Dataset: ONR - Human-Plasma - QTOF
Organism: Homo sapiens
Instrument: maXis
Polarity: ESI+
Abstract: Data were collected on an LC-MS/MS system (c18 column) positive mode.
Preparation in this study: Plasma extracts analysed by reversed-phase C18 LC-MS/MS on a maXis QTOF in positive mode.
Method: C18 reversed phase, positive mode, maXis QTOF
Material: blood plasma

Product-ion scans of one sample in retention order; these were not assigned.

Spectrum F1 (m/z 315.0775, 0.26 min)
124.0363|1% / 132.0646|2% / 137.1028|1% / 138.0515|1% / 154.0100|3% / 156.0243|1% / 160.0591|1% / 166.0699|1% / 182.0409|21% / 183.0445|1% / 211.0665|1% / 225.0818|1% / 239.0619|4% / 253.0755|1% / 256.0637|1% / 257.0723|16% / 258.0747|2% / 271.0869|1% / 315.0775|100%

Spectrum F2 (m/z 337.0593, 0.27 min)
132.0021|59% / 138.0512|21% / 146.0175|40% / 160.0343|8% / 164.0301|4% / 174.0125|4% / 175.0442|20% / 178.0075|24% / 182.0413|6% / 189.0608|10% / 203.0759|38% / 204.0226|79% / 217.0544|14% / 221.0489|16% / 221.0866|5% / 233.0502|24% / 235.0651|6% / 247.0610|11% / 261.0436|13% / 279.0547|69% / 280.0569|6% / 337.0591|100%

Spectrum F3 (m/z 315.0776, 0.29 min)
114.0549|1% / 124.0360|1% / 132.0643|2% / 138.0513|1% / 154.0097|4% / 156.0260|1% / 160.0594|1% / 168.0249|1% / 182.0407|25% / 183.0439|1% / 211.0665|2% / 213.0436|1% / 225.0803|1% / 231.0531|2% / 239.0610|5% / 253.0733|1% / 256.0645|1% / 257.0730|18% / 258.0758|1% / 271.0858|1% / 289.0587|1% / 315.0772|100%

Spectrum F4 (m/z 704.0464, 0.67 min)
582.0237|6% / 643.9495|5% / 644.0098|100% / 645.0110|13%

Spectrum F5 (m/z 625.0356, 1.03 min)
393.9706|2% / 455.9868|2% / 477.9911|4% / 540.0059|11% / 558.0164|4% / 622.0287|100% / 623.0315|19%

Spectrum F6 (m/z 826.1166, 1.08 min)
146.0611|3% / 188.0705|40% / 189.0771|6% / 205.0966|9% / 209.0763|4% / 249.0625|3% / 622.0290|100% / 623.0300|15% / 624.0382|2%

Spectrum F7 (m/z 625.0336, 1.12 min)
393.9696|2% / 475.9939|2% / 477.9893|4% / 540.0064|10% / 558.0162|4% / 622.0283|100% / 623.0311|19%

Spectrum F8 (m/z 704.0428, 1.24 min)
84.9605|5% / 602.0179|16% / 603.0237|9% / 644.0082|100% / 645.0196|13% / 685.9731|5%

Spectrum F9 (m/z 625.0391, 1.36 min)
455.9878|2% / 475.9941|2% / 477.9895|5% / 540.0056|10% / 558.0157|3% / 622.0284|100% / 623.0317|18%

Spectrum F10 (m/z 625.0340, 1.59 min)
393.9710|3% / 455.9868|2% / 475.9951|2% / 477.9895|4% / 540.0056|11% / 558.0178|3% / 622.0281|100% / 623.0320|18%

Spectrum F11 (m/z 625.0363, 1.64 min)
393.9695|2% / 455.9875|2% / 475.9951|2% / 477.9906|4% / 540.0067|11% / 558.0161|4% / 622.0288|100% / 623.0323|18%

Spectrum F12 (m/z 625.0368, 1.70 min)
393.9708|2% / 455.9872|2% / 475.9927|3% / 477.9890|4% / 540.0062|11% / 558.0165|4% / 622.0281|100% / 623.0319|18%

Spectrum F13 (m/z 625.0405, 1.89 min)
393.9715|3% / 475.9940|2% / 477.9897|4% / 540.0063|11% / 558.0165|3% / 622.0286|100% / 623.0317|19%

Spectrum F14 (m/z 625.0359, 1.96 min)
393.9704|2% / 455.9883|2% / 477.9885|4% / 540.0063|11% / 558.0149|4% / 622.0289|100% / 623.0320|18%

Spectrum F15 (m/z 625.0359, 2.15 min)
393.9700|3% / 455.9866|2% / 475.9944|2% / 477.9899|4% / 540.0056|11% / 558.0164|4% / 622.0285|100% / 623.0316|18%

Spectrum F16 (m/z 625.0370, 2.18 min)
393.9713|2% / 455.9868|2% / 477.9894|4% / 540.0061|12% / 558.0153|4% / 622.0290|100% / 623.0316|19%

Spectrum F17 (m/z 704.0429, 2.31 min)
602.0323|7% / 644.0096|100% / 645.0176|11%

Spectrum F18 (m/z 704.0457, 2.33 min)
602.0217|10% / 622.0229|8% / 644.0110|100% / 645.0103|26%

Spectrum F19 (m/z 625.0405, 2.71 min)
393.9708|2% / 475.9931|2% / 477.9886|4% / 540.0060|10% / 558.0168|3% / 622.0289|100% / 623.0316|18%

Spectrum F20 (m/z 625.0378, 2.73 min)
393.9717|2% / 475.9936|2% / 477.9897|4% / 540.0067|11% / 558.0183|3% / 622.0289|100% / 623.0313|18%

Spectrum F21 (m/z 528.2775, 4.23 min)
86.0964|62% / 110.0714|27% / 132.1003|34% / 159.0932|27% / 166.0604|60% / 167.0625|10% / 173.1288|21% / 178.1347|10% / 195.0828|6% / 201.1231|11% / 216.1023|11% / 223.1599|17% / 234.1249|39% / 245.1862|21% / 251.1497|100% / 252.1530|23% / 296.1502|24% / 306.1198|11% / 316.1296|15% / 324.1443|19% / 437.2289|39% / 438.2318|14%

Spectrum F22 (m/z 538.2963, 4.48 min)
535.2928|6% / 538.2967|100%

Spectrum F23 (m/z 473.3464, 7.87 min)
473.3433|100%

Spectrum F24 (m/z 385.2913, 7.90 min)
297.2798|7% / 324.3259|12% / 385.2907|100%

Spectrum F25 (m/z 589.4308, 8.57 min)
138.9091|5% / 558.0164|7% / 587.5481|31% / 589.4301|100%

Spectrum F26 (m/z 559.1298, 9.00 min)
208.0297|2% / 223.0611|4% / 281.0529|2% / 299.0652|2% / 301.0534|3% / 357.0705|5% / 557.2988|2% / 559.1306|100%

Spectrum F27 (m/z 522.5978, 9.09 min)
298.3428|6% / 522.5984|100%

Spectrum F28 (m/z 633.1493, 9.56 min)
149.0455|2% / 197.0813|1% / 211.0964|1% / 223.0649|5% / 224.0664|3% / 225.0633|4% / 226.0439|2% / 269.0016|1% / 283.0473|2% / 285.0107|4% / 287.0075|2% / 299.0638|4% / 300.0604|3% / 301.0589|3% / 355.0695|3% / 356.0727|4% / 357.0699|8% / 361.0246|4% / 371.1041|2% / 372.0990|1% / 373.1026|2% / 633.1492|100%

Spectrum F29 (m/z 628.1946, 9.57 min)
223.0640|34% / 224.0652|9% / 225.0465|11% / 226.0436|6% / 267.0005|16% / 267.9983|8% / 281.0513|19% / 282.0539|7% / 285.0106|21% / 286.0116|7% / 297.0825|6% / 299.0628|37% / 300.0644|13% / 341.0205|10% / 355.0692|100% / 356.0701|35% / 357.0691|16% / 359.0292|20% / 360.0338|6% / 371.1009|20% / 373.0800|7% / 429.0905|8%

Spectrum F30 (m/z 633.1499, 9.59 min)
184.8847|2% / 209.0793|2% / 217.0442|3% / 223.0668|3% / 224.0723|3% / 225.0468|4% / 226.0440|3% / 227.0423|2% / 268.9939|3% / 269.9939|2% / 281.0497|3% / 282.0494|3% / 283.2626|3% / 285.0086|6% / 299.0616|4% / 300.0636|3% / 301.0586|3% / 356.0680|3% / 357.0690|10% / 358.0733|3% / 631.4642|3% / 633.1504|100%

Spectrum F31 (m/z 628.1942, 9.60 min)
73.0465|9% / 123.0428|10% / 167.0547|10% / 195.1009|8% / 223.0647|43% / 224.0630|8% / 225.0421|19% / 266.9975|15% / 281.0538|16% / 285.0110|42% / 286.0137|9% / 299.0637|36% / 300.0629|18% / 301.0656|8% / 303.0195|13% / 311.1446|10% / 355.0690|100% / 356.0721|32% / 357.0659|13% / 359.0302|15% / 371.1000|16% / 625.0281|16%

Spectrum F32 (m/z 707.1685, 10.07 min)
223.0638|6% / 224.0654|2% / 225.0416|2% / 225.0648|2% / 227.0406|2% / 281.0511|2% / 282.0501|2% / 283.0482|2% / 299.0628|3% / 355.0697|5% / 356.0675|3% / 357.0659|8% / 358.0672|2% / 359.0326|2% / 361.0241|3% / 371.1021|2% / 372.1021|2% / 373.0960|4% / 429.0927|2% / 430.0918|2% / 431.0815|1% / 707.1685|100%

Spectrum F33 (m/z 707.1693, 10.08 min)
123.0422|2% / 149.0457|2% / 223.0643|2% / 224.0650|2% / 225.0431|2% / 225.0685|2% / 282.0553|2% / 283.0485|2% / 285.0096|2% / 299.0623|3% / 300.0664|4% / 301.0569|3% / 355.0675|5% / 356.0699|4% / 357.0665|6% / 358.0715|3% / 360.0290|3% / 361.0305|4% / 362.0246|2% / 371.1044|2% / 373.0972|3% / 707.1688|100%

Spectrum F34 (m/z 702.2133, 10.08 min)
73.0471|8% / 149.0445|8% / 223.0649|35% / 224.0658|11% / 225.0452|15% / 266.9974|9% / 281.0505|15% / 285.0106|25% / 297.0831|9% / 299.0623|37% / 300.0617|15% / 341.0183|14% / 355.0697|100% / 356.0694|34% / 357.0705|14% / 359.0280|32% / 360.0287|13% / 371.0998|24% / 372.1013|10% / 373.0914|10% / 429.0904|19% / 430.0876|13%

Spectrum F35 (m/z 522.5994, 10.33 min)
190.9004|4% / 237.1096|5% / 307.1156|3% / 463.2882|3% / 519.4095|4% / 522.5996|100%

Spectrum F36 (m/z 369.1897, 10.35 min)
169.0423|45% / 209.0751|49% / 235.1291|51% / 237.1093|100%

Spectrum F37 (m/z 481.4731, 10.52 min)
123.0406|6% / 177.0880|4% / 184.8901|5% / 225.2337|17% / 226.2176|92% / 227.2195|18% / 243.2427|13% / 281.2943|24% / 282.2790|100% / 283.2811|18% / 293.1357|6% / 299.3083|18% / 351.1782|5%

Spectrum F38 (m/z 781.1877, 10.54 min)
123.0434|2% / 137.0565|2% / 197.0777|2% / 223.0632|5% / 281.0515|2% / 285.0110|3% / 287.0054|2% / 297.0864|3% / 299.0637|7% / 300.0613|2% / 301.0566|4% / 341.0193|2% / 355.0710|8% / 356.0683|8% / 357.0662|10% / 358.0625|3% / 359.0314|3% / 360.0308|2% / 361.0262|3% / 373.0986|3% / 429.0901|3% / 781.1878|100%

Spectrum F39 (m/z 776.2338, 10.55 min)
73.0462|11% / 149.0453|9% / 223.0633|47% / 225.0452|12% / 266.9988|17% / 281.0522|19% / 285.0107|25% / 297.0802|11% / 299.0629|51% / 300.0622|8% / 341.0196|21% / 355.0697|100% / 356.0710|41% / 357.0692|22% / 359.0288|32% / 360.0280|8% / 361.0259|10% / 371.1019|41% / 372.1024|16% / 415.0344|9% / 429.0891|20% / 430.0925|12%

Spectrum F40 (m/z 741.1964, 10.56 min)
147.0643|16% / 149.0451|28% / 167.0544|34% / 221.0847|19% / 225.0420|17% / 239.0945|20% / 281.0511|57% / 282.0509|14% / 283.0490|13% / 285.0108|11% / 299.0632|100% / 300.0625|31% / 301.0589|11% / 341.0170|34% / 342.0194|12% / 344.9768|14% / 355.0681|23% / 359.0283|54% / 360.0287|18% / 415.0365|27% / 416.0380|12% / 429.0852|13%

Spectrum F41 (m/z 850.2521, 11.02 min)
223.0633|22% / 225.0458|7% / 239.0946|8% / 266.9990|9% / 281.0519|14% / 285.0103|17% / 297.0806|9% / 299.0629|34% / 300.0634|11% / 341.0197|13% / 355.0705|100% / 356.0706|41% / 357.0706|19% / 359.0280|22% / 361.0235|7% / 371.0999|37% / 372.1006|14% / 373.0934|9% / 415.0380|6% / 429.0899|22% / 430.0894|11% / 445.1183|13%

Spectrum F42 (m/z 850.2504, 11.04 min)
223.0628|18% / 224.0680|9% / 281.0524|12% / 285.0109|16% / 297.0789|8% / 299.0612|30% / 300.0613|7% / 341.0156|12% / 355.0698|100% / 356.0731|23% / 357.0680|18% / 358.0722|7% / 359.0275|20% / 360.0289|8% / 361.0281|8% / 371.0999|41% / 372.1095|11% / 373.0955|7% / 415.0322|8% / 429.0915|26% / 430.0885|14% / 445.1213|9%

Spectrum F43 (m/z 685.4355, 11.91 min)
685.4351|100%

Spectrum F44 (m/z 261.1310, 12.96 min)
125.0931|4% / 149.0621|6% / 174.0657|3% / 261.1308|100%

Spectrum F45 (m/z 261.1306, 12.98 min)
123.0418|3% / 128.0616|3% / 135.0809|3% / 146.0732|2% / 147.0804|7% / 161.0942|5% / 189.0927|5% / 259.1155|3% / 261.1302|100%

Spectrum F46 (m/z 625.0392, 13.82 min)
393.9714|2% / 455.9866|2% / 475.9931|2% / 477.9896|4% / 540.0056|10% / 558.0171|4% / 622.0285|100% / 623.0319|18%

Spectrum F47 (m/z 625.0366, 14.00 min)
393.9715|2% / 475.9934|2% / 477.9903|4% / 540.0071|11% / 558.0155|4% / 622.0287|100% / 623.0316|18%

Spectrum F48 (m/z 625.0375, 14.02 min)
393.9690|2% / 475.9913|2% / 477.9869|4% / 540.0029|11% / 558.0151|3% / 622.0255|100% / 623.0280|17%
